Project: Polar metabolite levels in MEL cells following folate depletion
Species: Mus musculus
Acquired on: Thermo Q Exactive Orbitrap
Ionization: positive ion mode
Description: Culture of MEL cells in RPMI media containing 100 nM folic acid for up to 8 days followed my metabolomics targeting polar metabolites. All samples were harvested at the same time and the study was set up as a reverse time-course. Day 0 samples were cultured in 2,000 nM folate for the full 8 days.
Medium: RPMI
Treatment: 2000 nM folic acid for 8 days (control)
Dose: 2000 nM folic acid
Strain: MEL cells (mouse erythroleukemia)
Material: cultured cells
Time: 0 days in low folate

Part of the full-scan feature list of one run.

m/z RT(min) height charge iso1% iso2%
414.299 2.07 1.6e5 - - -
305.152 2.07 1.4e5 - - -
372.330 2.07 1.3e5 - - -
380.146 2.07 1.2e5 - - -
296.170 2.08 1.8e5 - - -
310.201 2.08 1.4e5 - - -
217.191 2.10 6.9e5 - - -
308.170 2.10 5.4e5 - - -
85.076 2.10 3.9e5 - - -
758.600 2.10 3.3e5 - - -
228.159 2.10 3.1e5 - - -
432.310 2.10 2.8e5 1 42 -
258.115 2.10 2.7e5 - - -
416.285 2.10 2.5e5 - - -
116.107 2.10 2.3e5 - - -
120.081 2.10 2.2e5 - - -
183.101 2.10 2.2e5 - - -
536.270 2.10 2.1e5 - - -
199.180 2.10 1.9e5 - - -
309.126 2.10 1.9e5 - - -
240.232 2.10 1.8e5 - - -
395.399 2.10 1.7e5 - - -
810.525 2.10 1.7e5 - - -
734.496 2.10 1.6e5 - - -
350.181 2.10 1.4e5 - - -
266.172 2.10 1.4e5 - - -
144.138 2.10 1.3e5 - - -
273.217 2.10 1.3e5 - - -
322.185 2.10 1.3e5 - - -
294.154 2.10 1.2e5 - - -
371.227 2.10 1.1e5 - - -
268.154 2.10 1.1e5 - - -
320.243 2.10 1.0e5 - - -
286.273 2.10 3.2e5 - - -
282.190 2.10 1.3e5 - - -
193.143 2.12 7.8e5 - - -
298.273 2.12 7.2e5 - - -
282.279 2.12 6.5e5 - - -
814.686 2.12 5.2e5 - - -
238.201 2.12 5.2e5 - - -
512.334 2.12 5.1e5 1 21 -
266.222 2.12 4.3e5 - - -
190.089 2.12 3.6e5 - - -
372.259 2.12 3.4e5 - - -
286.164 2.12 2.8e5 - - -
279.170 2.12 2.2e5 - - -
179.091 2.12 2.1e5 - - -
254.159 2.12 2.0e5 - - -
210.149 2.12 1.9e5 - - -
274.273 2.12 1.8e5 - - -
326.377 2.12 1.5e5 - - -
313.175 2.12 1.5e5 - - -
740.556 2.12 1.5e5 - - -
378.249 2.12 1.5e5 - - -
510.319 2.12 1.4e5 - - -
428.249 2.12 1.1e5 - - -
327.201 2.13 2.9e5 - - -
252.144 2.13 2.0e5 - - -
285.181 2.13 1.2e5 - - -
316.284 2.15 6.5e5 1 20 -
453.343 2.15 5.3e5 1 25 -
276.180 2.15 2.3e5 - - -
526.258 2.15 2.3e5 1 19 -
358.233 2.15 1.6e5 - - -
289.158 2.15 1.4e5 - - -
498.401 2.15 1.3e5 - - -
269.222 2.15 1.2e5 - - -
494.266 2.15 1.2e5 - - -
310.185 2.15 1.1e5 - - -
268.263 2.15 1.1e5 - - -
433.242 2.15 1.1e5 - - -
265.097 2.15 9.3e4 - - -
315.264 2.17 5.4e5 1 18 -
142.123 2.17 5.3e5 - - -
450.269 2.17 4.1e5 - - -
280.175 2.17 2.8e5 - - -
334.186 2.17 2.5e5 - - -
156.138 2.17 2.5e5 - - -
534.312 2.17 2.2e5 - - -
232.100 2.17 2.1e5 - - -
254.247 2.17 2.1e5 - - -
376.269 2.17 1.8e5 - - -
407.311 2.17 1.7e5 - - -
302.268 2.17 1.5e5 - - -
299.277 2.17 1.5e5 - - -
310.222 2.17 1.4e5 - - -
484.303 2.17 1.1e5 - - -
278.196 2.17 5.2e5 - - -
281.095 2.17 2.6e5 - - -
500.305 2.17 1.9e5 1 16 -
371.181 2.17 1.3e5 - - -
245.222 2.19 8.0e5 - - -
219.113 2.19 8.0e5 - - -
279.149 2.19 7.4e5 1 6 -
288.156 2.19 6.8e5 - - -
360.362 2.19 6.1e5 - - -
261.217 2.19 6.0e5 - - -
198.149 2.19 5.8e5 - - -
231.170 2.19 5.0e5 - - -
216.159 2.19 4.6e5 - - -
446.259 2.19 4.5e5 - - -
472.275 2.19 4.0e5 1 25 -
320.206 2.19 3.6e5 - - -
464.285 2.19 3.3e5 - - -
490.285 2.19 3.2e5 - - -
334.222 2.19 3.0e5 - - -
348.238 2.19 3.0e5 - - -
260.185 2.19 2.5e5 - - -
440.204 2.19 2.5e5 - - -
262.165 2.19 2.4e5 - - -
202.086 2.19 2.4e5 - - -
288.180 2.19 2.4e5 - - -
303.227 2.19 2.2e5 - - -
436.254 2.19 1.9e5 - - -
288.253 2.19 1.9e5 - - -
158.118 2.19 1.9e5 - - -
372.186 2.19 1.8e5 - - -
265.165 2.19 1.7e5 - - -
491.289 2.19 1.7e5 - - -
324.201 2.19 1.6e5 - - -
288.126 2.19 1.5e5 - - -
298.186 2.19 1.5e5 - - -
474.226 2.19 1.4e5 - - -
675.542 2.19 1.3e5 - - -
364.196 2.19 1.2e5 - - -
418.265 2.19 1.2e5 - - -
322.222 2.19 1.2e5 - - -
378.239 2.19 1.2e5 - - -
348.289 2.19 1.1e5 - - -
316.175 2.19 1.1e5 - - -
302.159 2.19 9.6e4 - - -
352.223 2.19 9.5e4 - - -
402.233 2.20 5.2e5 - - -
274.165 2.20 1.5e5 - - -
476.242 2.20 1.0e5 - - -
306.154 2.20 9.9e4 - - -
128.107 2.22 5.0e5 - - -
358.208 2.22 4.2e5 - - -
112.087 2.22 2.5e5 - - -
137.082 2.22 2.3e5 - - -
308.206 2.22 2.2e5 - - -
230.139 2.22 2.2e5 - - -
392.227 2.22 1.9e5 - - -
254.159 2.22 1.7e5 - - -
736.575 2.22 1.6e5 - - -
361.244 2.22 1.4e5 - - -
799.667 2.22 1.4e5 - - -
340.259 2.22 1.3e5 - - -
260.149 2.22 1.2e5 - - -
448.211 2.22 1.1e5 - - -
316.186 2.22 1.1e5 - - -
330.212 2.22 9.3e4 - - -
312.201 2.22 8.9e4 - - -
288.217 2.22 8.6e4 - - -
386.238 2.22 7.5e4 - - -
730.571 2.24 2.1e5 - - -
776.642 2.24 1.9e5 - - -
765.524 2.24 1.8e5 - - -
816.639 2.24 1.7e5 - - -
412.209 2.24 1.7e5 - - -
837.617 2.24 1.5e5 - - -
801.618 2.24 1.5e5 - - -
369.351 2.24 1.4e5 1 16 -
815.691 2.24 1.4e5 - - -
303.308 2.24 1.2e5 - - -
740.556 2.24 1.0e5 - - -
373.243 2.24 8.4e4 - - -
328.223 2.24 7.9e4 - - -
289.211 2.24 7.6e4 - - -
281.174 2.24 7.2e4 - - -
196.097 2.27 7.8e5 - - -
194.084 2.27 3.4e5 - - -
286.117 2.27 1.4e5 - - -
462.190 2.27 1.3e5 - - -
136.076 2.27 1.2e5 - - -
139.018 2.27 1.1e5 - - -
261.126 2.27 1.1e5 - - -
251.981 2.27 8.2e4 - - -
256.227 2.27 7.9e4 - - -
342.211 2.27 7.1e4 - - -
254.175 2.27 6.3e4 - - -
389.239 2.27 5.9e4 - - -
302.305 2.29 4.6e5 - - -
87.092 2.29 2.2e5 - - -
750.539 2.29 1.8e5 - - -
842.660 2.29 1.2e5 - - -
257.152 2.29 1.0e5 - - -
90.091 2.29 1.0e5 - - -
252.144 2.29 7.9e4 - - -
279.137 2.29 6.3e4 - - -
177.112 2.31 2.5e5 - - -
82.956 2.31 1.8e5 - - -
434.195 2.31 1.1e5 - - -
762.527 2.31 1.1e5 - - -
173.128 2.31 1.0e5 - - -
739.509 2.31 9.9e4 - - -
83.060 2.31 9.4e4 - - -
721.555 2.31 8.8e4 - - -
461.272 2.31 6.9e4 - - -
314.147 2.31 5.9e4 - - -
